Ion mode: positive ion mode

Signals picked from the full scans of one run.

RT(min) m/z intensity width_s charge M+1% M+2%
17.61 430.919 3.7e1 3 - - -
17.61 116.107 3.2e1 5 - - -
17.61 542.556 3.1e1 4 - - -
17.61 461.376 1.3e1 4 - - -
17.61 696.664 5.5e1 3 - - -
17.61 445.315 5.2e1 10 - - -
17.61 385.294 3.5e1 5 - - -
17.61 313.234 3.2e1 3 - - -
17.61 493.449 2.1e1 8 - - -
17.61 784.680 1.9e1 3 - - -
17.62 609.604 6.4e1 4 - - -
17.62 709.672 5.4e1 8 - - -
17.62 754.665 4.2e1 3 - - -
17.62 479.426 1.8e1 7 - - -
17.63 158.965 6.0e1 6 - - -
17.63 537.501 3.9e1 5 - - -
17.63 129.987 3.9e1 20 - - -
17.63 533.466 3.5e1 5 - - -
17.63 725.682 3.1e1 5 - - -
17.63 469.925 2.6e1 11 - - -
17.63 528.543 2.0e1 5 - - -
17.63 242.928 1.8e1 3 - - -
17.63 478.427 1.7e1 7 - - -
17.63 796.780 1.4e1 4 - - -
17.64 668.628 6.3e1 10 - - -
17.64 524.518 6.2e1 11 - - -
17.64 686.649 5.8e1 8 - - -
17.64 560.518 4.9e1 4 - - -
17.64 698.643 4.9e1 5 - - -
17.64 701.635 4.3e1 4 - - -
17.64 585.513 3.9e1 6 - - -
17.64 742.700 3.9e1 8 - - -
17.64 713.640 3.4e1 3 - - -
17.64 482.457 2.9e1 3 - - -
17.65 443.324 2.7e1 8 - - -
17.65 273.167 2.4e1 5 - - -
17.65 605.893 1.8e1 3 - - -
17.65 738.570 1.7e1 4 - - -
17.66 656.606 6.1e1 6 - - -
17.66 732.697 5.7e1 5 - - -
